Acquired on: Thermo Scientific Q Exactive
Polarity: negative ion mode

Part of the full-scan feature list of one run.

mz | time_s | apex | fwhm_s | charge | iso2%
211.134 | 162 | 1.5e6 | 5 | 1 | -
270.928 | 163 | 2.0e6 | 11 | 1 | -
161.009 | 163 | 1.1e6 | 14 | - | -
189.004 | 163 | 5.1e6 | 14 | 1 | -
143.107 | 163 | 2.7e6 | 6 | 1 | -
268.930 | 163 | 2.0e6 | 11 | - | -
117.019 | 163 | 2.0e6 | 9 | 1 | -
507.272 | 164 | 4.9e6 | 6 | 1 | -
284.267 | 164 | 3.7e6 | 7 | - | -
101.024 | 164 | 2.8e6 | 11 | 1 | -
417.595 | 164 | 1.3e6 | 6 | 1 | -
417.321 | 164 | 2.0e8 | 7 | 1 | 4
239.059 | 164 | 1.6e7 | 6 | 1 | 8
434.265 | 164 | 1.0e7 | 5 | 1 | 5
374.244 | 164 | 8.7e6 | 6 | 1 | 3
223.028 | 164 | 6.1e6 | 6 | 1 | 11
403.306 | 164 | 3.5e6 | 8 | 1 | -
240.058 | 164 | 2.0e6 | 5 | 1 | 6
417.051 | 164 | 1.5e6 | 8 | - | -
389.526 | 164 | 1.1e6 | 2 | - | -
437.226 | 165 | 5.3e6 | 6 | 1 | 98
89.024 | 165 | 1.2e6 | 15 | - | -
417.044 | 165 | 1.1e6 | 3 | 1 | -
283.264 | 165 | 1.9e7 | 7 | - | -
389.037 | 165 | 2.1e6 | 6 | 1 | -
119.017 | 165 | 1.8e6 | 23 | 1 | -
78.918 | 165 | 2.5e7 | 7 | - | -
110.975 | 165 | 9.8e6 | 8 | 1 | -
248.997 | 165 | 3.9e6 | 12 | - | -
389.540 | 165 | 3.9e6 | 2 | - | -
395.274 | 165 | 1.4e6 | 5 | 1 | -
80.916 | 166 | 2.8e7 | 7 | - | -
296.616 | 166 | 7.7e6 | 5 | - | -
389.048 | 166 | 4.1e6 | 3 | 1 | -
95.952 | 166 | 1.3e6 | 7 | - | -
389.290 | 166 | 5.6e8 | 7 | 1 | -
216.981 | 166 | 1.2e7 | 6 | 1 | 4
248.023 | 166 | 7.6e6 | 7 | - | -
409.195 | 166 | 5.7e6 | 6 | 1 | 93
393.277 | 166 | 4.2e6 | 6 | - | -
264.636 | 166 | 1.5e6 | 5 | 2 | -
329.269 | 166 | 1.4e6 | 6 | 1 | -
413.290 | 166 | 1.2e6 | 6 | - | -
376.280 | 166 | 1.0e6 | 8 | - | -
365.246 | 166 | 6.9e6 | 6 | 1 | 1
389.534 | 166 | 4.4e6 | 6 | 1 | -
392.298 | 166 | 2.4e6 | 7 | - | -
389.053 | 166 | 2.2e6 | 3 | - | -
390.542 | 166 | 1.1e6 | 7 | - | -
297.118 | 167 | 2.3e6 | 5 | - | -
375.275 | 167 | 4.8e6 | 8 | - | -
389.043 | 167 | 4.3e6 | 4 | 1 | -
117.019 | 167 | 1.7e6 | 5 | - | -
231.992 | 167 | 1.3e6 | 5 | - | -
255.232 | 167 | 4.6e7 | 7 | 1 | 1
391.296 | 167 | 1.9e7 | 7 | - | -
367.243 | 167 | 2.2e6 | 6 | 1 | -
431.300 | 168 | 3.9e6 | 6 | - | -
297.047 | 168 | 1.3e6 | 6 | - | -
361.259 | 168 | 1.4e7 | 6 | 1 | -
126.905 | 169 | 2.1e6 | 10 | - | -
121.029 | 169 | 4.1e6 | 15 | - | -
94.980 | 170 | 2.5e6 | 33 | - | -
413.196 | 170 | 1.1e6 | 5 | 1 | -
473.217 | 170 | 2.0e7 | 5 | 1 | 5
126.905 | 170 | 1.9e6 | 8 | - | -
263.628 | 171 | 1.2e7 | 6 | 2 | -
528.262 | 171 | 5.0e6 | 4 | 1 | -
119.017 | 171 | 2.1e6 | 11 | - | -
155.001 | 171 | 1.5e6 | 79 | - | -
433.316 | 171 | 1.9e6 | 4 | 1 | -
512.268 | 173 | 2.0e7 | 5 | 1 | -
87.009 | 173 | 3.8e6 | 7 | 1 | -
165.040 | 174 | 3.9e6 | 5 | 1 | 7
158.061 | 174 | 2.9e6 | 14 | - | -
225.062 | 174 | 2.4e6 | 4 | 1 | 8
115.076 | 174 | 2.0e6 | 6 | - | -
514.283 | 175 | 8.1e7 | 5 | 1 | 4
271.625 | 175 | 1.0e6 | 5 | 2 | -
144.045 | 176 | 7.5e6 | 5 | 1 | -
463.327 | 177 | 2.2e6 | 4 | 1 | 5
410.200 | 178 | 3.0e6 | 5 | 1 | -
134.894 | 178 | 2.0e6 | 4 | - | -
192.066 | 179 | 1.3e6 | 6 | - | -
71.013 | 179 | 1.3e6 | 26 | - | -
365.246 | 180 | 3.3e6 | 6 | 1 | 31
393.277 | 180 | 1.3e6 | 6 | 1 | 27
242.176 | 180 | 1.1e6 | 4 | 1 | -
330.134 | 180 | 3.5e6 | 4 | 2 | -
602.345 | 181 | 1.6e7 | 4 | 1 | 6
554.346 | 181 | 1.5e7 | 5 | 1 | 6
626.346 | 181 | 3.4e6 | 4 | 1 | -
632.300 | 181 | 1.0e6 | 7 | 1 | -
172.040 | 181 | 3.9e6 | 6 | 1 | -
530.279 | 181 | 1.5e6 | 7 | 1 | -
204.066 | 181 | 1.2e6 | 6 | 1 | -
595.288 | 181 | 1.2e6 | 5 | 1 | -
582.377 | 182 | 1.0e7 | 5 | 1 | 6
619.288 | 182 | 7.7e6 | 5 | 1 | 8
578.345 | 182 | 6.9e6 | 4 | 1 | -
500.278 | 182 | 4.8e6 | 5 | 1 | 3
452.278 | 182 | 3.0e6 | 5 | 1 | 4
524.278 | 182 | 3.0e6 | 5 | 1 | -
599.319 | 182 | 2.4e6 | 5 | 1 | -
580.362 | 182 | 2.1e6 | 4 | 1 | -
556.319 | 182 | 1.7e6 | 5 | 1 | 28
661.275 | 182 | 1.7e6 | 5 | 1 | -
159.056 | 182 | 1.3e6 | 5 | 1 | -
578.302 | 182 | 1.3e7 | 5 | 1 | 29
530.301 | 182 | 1.2e7 | 6 | 1 | 32
558.333 | 182 | 7.6e6 | 6 | 1 | 32
480.309 | 182 | 2.7e6 | 5 | 1 | 5
602.304 | 182 | 2.6e6 | 5 | 1 | 28
464.301 | 182 | 1.3e6 | 10 | - | -
554.302 | 182 | 5.3e6 | 5 | 1 | 27
224.067 | 185 | 1.1e6 | 23 | 1 | -
162.839 | 187 | 1.1e6 | 2 | - | -
160.842 | 187 | 1.1e6 | 6 | - | -
208.934 | 191 | 1.1e6 | 23 | - | -
92.928 | 202 | 1.5e6 | 40 | - | -
160.842 | 202 | 1.0e6 | 1 | - | -
141.017 | 204 | 1.3e6 | 37 | 1 | -
94.925 | 204 | 1.0e6 | 40 | - | -
85.999 | 205 | 1.6e6 | 37 | - | -
158.061 | 236 | 6.3e6 | 34 | - | -
80.917 | 239 | 2.3e6 | 32 | - | -
78.919 | 240 | 2.0e6 | 32 | - | -
293.176 | 243 | 1.6e6 | 17 | 1 | 2
248.997 | 245 | 4.1e6 | 20 | - | -
157.123 | 249 | 1.4e6 | 13 | 1 | -
87.009 | 256 | 1.4e6 | 21 | 1 | -
241.073 | 258 | 2.7e6 | 4 | 1 | 1
514.284 | 258 | 1.2e6 | 8 | 1 | 4
95.025 | 259 | 1.3e6 | 6 | 1 | -
254.981 | 281 | 2.0e6 | 33 | 1 | -
150.056 | 393 | 2.2e6 | 88 | - | -
168.066 | 398 | 7.1e6 | 94 | 1 | -
204.043 | 404 | 1.8e6 | 86 | - | -
293.176 | 420 | 3.5e6 | 13 | 1 | 2
329.152 | 421 | 1.2e6 | 13 | 1 | -
287.612 | 431 | 3.1e6 | 4 | 2 | -
295.609 | 431 | 2.7e6 | 6 | 2 | -
288.619 | 431 | 2.1e6 | 3 | 2 | -
219.037 | 431 | 1.9e6 | 62 | - | -
514.284 | 431 | 2.5e7 | 4 | 1 | 4
530.301 | 431 | 1.3e7 | 4 | 1 | 32
578.301 | 431 | 1.2e7 | 4 | 1 | 30
558.333 | 431 | 7.5e6 | 4 | 1 | 30
554.301 | 431 | 5.4e6 | 4 | 1 | 27
512.268 | 431 | 4.5e6 | 3 | 1 | -
500.278 | 431 | 1.9e6 | 4 | 1 | -
556.317 | 431 | 1.5e6 | 4 | 1 | 30
480.309 | 431 | 1.4e6 | 4 | 1 | -
524.277 | 431 | 1.3e6 | 4 | 1 | -
602.301 | 432 | 2.2e6 | 4 | 1 | 28
452.278 | 432 | 1.6e6 | 4 | 1 | -
619.288 | 432 | 3.3e6 | 4 | 1 | 9
599.319 | 433 | 1.2e6 | 4 | 1 | 8
279.039 | 462 | 1.9e6 | 25 | 1 | 32
304.063 | 468 | 1.6e6 | 26 | 1 | -
302.066 | 469 | 4.7e6 | 27 | 1 | -
462.989 | 469 | 1.6e6 | 51 | - | -
301.982 | 471 | 2.4e6 | 51 | - | -
330.481 | 471 | 1.9e6 | 51 | - | -
250.976 | 471 | 1.4e6 | 51 | - | -
464.986 | 471 | 1.1e6 | 51 | 1 | -
108.920 | 472 | 1.4e6 | 51 | - | -
193.979 | 474 | 7.3e6 | 51 | - | -
74.940 | 474 | 1.2e6 | 50 | - | -
327.486 | 474 | 1.1e6 | 50 | - | -
355.984 | 474 | 2.1e6 | 50 | - | -
409.986 | 475 | 1.3e6 | 51 | - | -
331.480 | 475 | 1.1e6 | 50 | - | -
328.484 | 476 | 2.0e6 | 51 | - | -
140.976 | 477 | 1.2e7 | 51 | - | -
142.973 | 477 | 1.1e7 | 51 | - | -
195.976 | 477 | 9.3e6 | 51 | - | -
199.970 | 477 | 1.0e6 | 52 | - | -
70.946 | 477 | 8.4e6 | 50 | - | -
87.972 | 477 | 7.3e6 | 51 | - | -
72.943 | 477 | 6.4e6 | 50 | - | -
89.969 | 477 | 5.1e6 | 51 | - | -
144.970 | 477 | 3.8e6 | 51 | - | -
123.949 | 477 | 2.3e6 | 51 | - | -
125.946 | 477 | 2.3e6 | 51 | - | -
248.979 | 477 | 2.2e6 | 52 | - | -
246.982 | 477 | 1.3e6 | 51 | - | -
106.923 | 477 | 1.4e6 | 51 | - | -
357.981 | 477 | 1.1e6 | 49 | - | -
299.985 | 477 | 1.1e6 | 51 | - | -
197.973 | 478 | 4.7e6 | 51 | - | -
303.979 | 478 | 2.0e6 | 51 | - | -
329.483 | 478 | 2.4e6 | 51 | - | -
356.983 | 478 | 2.2e6 | 50 | - | -
354.986 | 478 | 2.0e6 | 50 | - | -
498.990 | 478 | 1.0e6 | 46 | - | -
101.024 | 483 | 2.3e6 | 8 | - | -
124.991 | 483 | 1.8e6 | 6 | 1 | 5
216.981 | 485 | 2.0e6 | 7 | 1 | 5
92.928 | 485 | 1.6e6 | 64 | - | -
94.925 | 485 | 1.1e6 | 66 | - | -
132.012 | 486 | 1.4e6 | 13 | 1 | 5
139.984 | 487 | 1.1e6 | 7 | - | -
157.036 | 487 | 1.9e6 | 11 | - | -
129.019 | 490 | 1.2e6 | 19 | 1 | -
160.842 | 492 | 2.0e6 | 11 | 1 | 94
155.911 | 492 | 1.3e6 | 11 | 1 | 81
261.055 | 492 | 1.2e6 | 16 | 1 | -
182.930 | 493 | 6.5e6 | 12 | - | -
134.047 | 493 | 1.0e6 | 26 | - | -
184.927 | 493 | 3.1e6 | 12 | 1 | 10
226.996 | 493 | 2.3e6 | 24 | 1 | 34
134.894 | 493 | 1.5e6 | 22 | - | -
195.810 | 495 | 1.5e6 | 26 | - | -
197.808 | 497 | 2.0e6 | 26 | - | -
211.946 | 498 | 2.1e6 | 17 | - | -
209.949 | 499 | 1.5e7 | 18 | 1 | -
89.024 | 514 | 1.8e7 | 15 | 1 | -
103.040 | 514 | 1.7e7 | 11 | - | -
189.040 | 521 | 1.4e7 | 9 | 1 | 1
256.077 | 532 | 3.7e6 | 11 | - | -
281.099 | 532 | 1.3e7 | 12 | - | -
146.082 | 532 | 1.3e6 | 10 | 1 | -
255.083 | 533 | 1.1e6 | 11 | - | -
218.103 | 533 | 1.0e8 | 10 | 1 | 1
437.213 | 533 | 1.0e7 | 7 | 1 | 4
282.102 | 533 | 1.3e6 | 12 | 1 | -
254.080 | 535 | 1.2e7 | 11 | - | -
197.808 | 537 | 1.7e6 | 2 | - | -
160.842 | 537 | 1.6e6 | 2 | - | -
162.839 | 537 | 1.5e6 | 2 | - | -
195.810 | 537 | 1.4e6 | 2 | - | -
203.082 | 539 | 1.7e7 | 27 | 1 | -
164.137 | 539 | 1.2e6 | 7 | - | -
164.139 | 540 | 1.3e6 | 19 | - | -
165.074 | 541 | 1.1e7 | 29 | - | -
147.045 | 542 | 4.3e6 | 29 | - | -
164.071 | 542 | 1.1e8 | 29 | - | -
119.035 | 542 | 1.2e6 | 28 | - | -
162.839 | 543 | 1.3e6 | 2 | - | -
160.842 | 543 | 1.3e6 | 3 | - | -
130.134 | 547 | 1.5e6 | 3 | - | -
130.039 | 549 | 1.6e6 | 8 | - | -
130.134 | 550 | 1.6e6 | 3 | - | -
160.061 | 552 | 4.1e6 | 8 | 1 | -
130.038 | 553 | 1.8e6 | 2 | - | -
130.039 | 556 | 2.6e6 | 7 | - | -
146.966 | 557 | 4.0e6 | 29 | - | -
116.035 | 558 | 4.5e6 | 8 | 1 | 2
130.134 | 559 | 3.0e6 | 9 | - | -
126.905 | 559 | 1.5e6 | 38 | - | -
119.017 | 560 | 2.6e6 | 85 | 1 | -
268.122 | 560 | 2.5e6 | 12 | - | -
349.080 | 560 | 2.1e6 | 7 | - | -
147.045 | 560 | 1.4e6 | 5 | - | -
250.111 | 560 | 1.2e6 | 12 | 1 | -
201.025 | 560 | 2.5e6 | 37 | 1 | 2
130.039 | 561 | 3.0e6 | 6 | - | -
130.134 | 563 | 2.9e6 | 3 | - | -
146.045 | 565 | 4.1e6 | 6 | 1 | -
360.071 | 565 | 3.9e6 | 7 | 1 | -
338.047 | 565 | 1.1e6 | 7 | - | -
128.035 | 565 | 1.2e7 | 6 | 1 | -
231.098 | 565 | 2.4e6 | 7 | 1 | -
185.022 | 565 | 1.2e6 | 6 | - | -
187.072 | 565 | 4.1e6 | 7 | - | -
237.091 | 566 | 1.7e7 | 7 | 1 | 4
337.044 | 566 | 1.1e7 | 7 | - | -
144.030 | 566 | 1.2e6 | 11 | - | -
216.098 | 567 | 1.7e6 | 9 | - | -
305.045 | 567 | 1.6e6 | 7 | 1 | 6
130.039 | 568 | 3.8e6 | 3 | - | -
116.928 | 570 | 1.2e6 | 14 | - | -
134.894 | 571 | 5.8e6 | 13 | - | -
136.891 | 571 | 1.9e6 | 13 | - | -
94.980 | 571 | 1.5e6 | 56 | - | -
130.039 | 573 | 4.4e6 | 4 | 1 | -
130.134 | 574 | 5.1e6 | 6 | 1 | -
226.075 | 574 | 1.8e6 | 19 | - | -
148.043 | 575 | 2.4e6 | 2 | - | -
131.084 | 575 | 1.3e6 | 34 | - | -
130.087 | 575 | 3.7e8 | 39 | 1 | -
283.163 | 575 | 1.2e6 | 16 | - | -
212.090 | 576 | 2.3e6 | 46 | - | -
130.039 | 577 | 4.9e6 | 9 | 1 | -
130.134 | 578 | 4.6e6 | 2 | 1 | -
293.176 | 579 | 1.4e6 | 84 | - | -
130.134 | 581 | 4.6e6 | 10 | - | -
130.040 | 584 | 3.7e6 | 4 | - | -
130.039 | 589 | 3.2e6 | 6 | - | -
130.135 | 590 | 2.8e6 | 4 | - | -
130.040 | 592 | 2.8e6 | 4 | - | -
130.136 | 594 | 1.7e6 | 2 | - | -
209.949 | 595 | 2.3e6 | 26 | - | -
126.905 | 596 | 1.4e6 | 52 | - | -
146.966 | 596 | 4.5e6 | 32 | - | -
130.135 | 600 | 2.5e6 | 2 | - | -
271.004 | 602 | 1.4e6 | 42 | 1 | -
130.040 | 603 | 2.7e6 | 8 | 1 | -
130.134 | 605 | 2.8e6 | 3 | - | -
130.135 | 608 | 2.9e6 | 5 | 1 | -
130.040 | 608 | 2.9e6 | 9 | 1 | -
79.957 | 608 | 1.6e6 | 41 | - | -
124.007 | 610 | 6.6e7 | 36 | 1 | 5
130.133 | 611 | 2.6e6 | 2 | - | -
249.022 | 611 | 2.2e6 | 22 | - | -
130.135 | 612 | 2.9e6 | 6 | - | -
130.040 | 613 | 2.4e6 | 4 | - | -
140.035 | 619 | 1.0e6 | 24 | - | -
148.043 | 625 | 9.5e6 | 66 | 1 | -
176.092 | 651 | 4.2e6 | 47 | - | -
208.985 | 666 | 1.4e6 | 45 | 1 | 5
146.966 | 666 | 4.3e6 | 36 | - | -
180.066 | 674 | 2.1e7 | 66 | 1 | -
160.842 | 691 | 2.2e6 | 1 | - | -
162.839 | 691 | 2.0e6 | 2 | 1 | 36
222.134 | 694 | 2.1e6 | 6 | 1 | -
141.017 | 694 | 1.1e7 | 70 | - | -
201.025 | 695 | 5.6e6 | 28 | 1 | 14
116.031 | 695 | 1.0e6 | 4 | 1 | -
121.029 | 698 | 2.4e6 | 388 | 1 | -
128.035 | 699 | 1.1e7 | 5 | 1 | 1
237.091 | 699 | 1.0e7 | 6 | 1 | 5
360.071 | 699 | 2.4e6 | 6 | 1 | 2
146.046 | 699 | 1.1e6 | 4 | 1 | -
337.044 | 700 | 7.5e6 | 6 | 1 | -
187.072 | 700 | 2.4e6 | 5 | 1 | -
123.962 | 700 | 1.6e6 | 3 | - | -
116.111 | 700 | 1.5e6 | 4 | - | -
231.098 | 700 | 1.2e6 | 5 | 1 | -
362.106 | 700 | 1.0e6 | 5 | - | -
216.099 | 701 | 1.3e6 | 6 | - | -
124.007 | 701 | 1.8e8 | 6 | 1 | 5
125.006 | 701 | 1.4e6 | 6 | - | -
79.957 | 701 | 4.2e6 | 7 | - | -
125.010 | 702 | 4.0e6 | 6 | - | -
116.071 | 702 | 1.2e8 | 14 | 1 | -
249.022 | 702 | 7.7e6 | 5 | - | -
116.030 | 704 | 1.3e6 | 2 | - | -
116.111 | 704 | 1.6e6 | 4 | 1 | -
310.091 | 704 | 4.8e6 | 7 | 1 | 2
123.964 | 705 | 1.3e6 | 2 | - | -
302.155 | 706 | 7.1e6 | 12 | 1 | -
116.033 | 707 | 1.0e6 | 2 | - | -
116.112 | 708 | 1.2e6 | 9 | - | -
119.976 | 708 | 3.0e6 | 21 | - | -
379.145 | 708 | 2.4e6 | 52 | - | -
247.068 | 710 | 1.3e6 | 11 | - | -
248.071 | 714 | 1.6e7 | 11 | - | -
221.053 | 715 | 1.3e8 | 34 | 1 | 33
220.049 | 715 | 1.1e7 | 34 | - | -
305.045 | 715 | 7.8e6 | 34 | 1 | 5
222.046 | 715 | 3.5e6 | 33 | - | -
162.839 | 715 | 2.8e6 | 1 | 1 | 33
160.842 | 715 | 2.8e6 | 1 | - | -
91.031 | 718 | 1.0e6 | 11 | - | -
223.056 | 719 | 1.1e6 | 4 | - | -
185.157 | 722 | 1.2e6 | 3 | - | -
245.043 | 723 | 1.9e7 | 9 | 1 | -
184.994 | 725 | 1.1e6 | 3 | - | -
91.031 | 726 | 1.2e6 | 8 | - | -
350.109 | 727 | 1.1e6 | 15 | - | -
166.062 | 728 | 1.0e6 | 19 | - | -
184.995 | 728 | 1.3e6 | 4 | - | -
138.019 | 728 | 1.6e6 | 17 | 1 | -
182.009 | 729 | 3.0e6 | 13 | 1 | -
185.156 | 729 | 1.3e6 | 3 | - | -
94.030 | 730 | 1.8e6 | 15 | - | -
247.068 | 732 | 1.4e6 | 35 | - | -
185.157 | 732 | 1.3e6 | 1 | - | -
370.156 | 732 | 1.4e6 | 30 | - | -
117.038 | 734 | 1.2e6 | 35 | - | -
183.069 | 734 | 1.1e6 | 35 | - | -
185.076 | 734 | 1.2e8 | 39 | - | -
245.097 | 734 | 4.6e7 | 39 | - | -
92.034 | 734 | 3.2e7 | 38 | - | -
74.023 | 734 | 1.6e7 | 38 | - | -
118.041 | 734 | 1.6e7 | 38 | - | -
167.065 | 734 | 1.5e7 | 39 | - | -
123.048 | 734 | 1.4e7 | 38 | - | -
184.073 | 734 | 1.0e7 | 39 | - | -
371.159 | 734 | 8.5e6 | 29 | - | -
136.051 | 734 | 3.9e6 | 38 | - | -
244.094 | 734 | 3.8e6 | 38 | - | -
154.062 | 734 | 2.8e6 | 39 | - | -
90.019 | 734 | 2.6e6 | 38 | - | -
89.043 | 734 | 2.0e6 | 37 | - | -
187.080 | 734 | 1.7e6 | 37 | - | -
91.031 | 734 | 1.3e6 | 21 | - | -
166.062 | 734 | 1.3e6 | 21 | - | -
100.030 | 734 | 1.1e6 | 38 | - | -
149.055 | 735 | 9.0e6 | 39 | - | -
184.994 | 737 | 1.3e6 | 4 | - | -
185.156 | 737 | 1.4e6 | 3 | - | -
248.071 | 737 | 1.8e7 | 36 | - | -
105.038 | 738 | 1.3e7 | 37 | 1 | 1
246.100 | 739 | 1.1e6 | 36 | - | -
185.158 | 739 | 1.3e6 | 7 | - | -
265.082 | 743 | 1.5e6 | 7 | 1 | -
165.019 | 764 | 1.7e6 | 8 | 1 | -
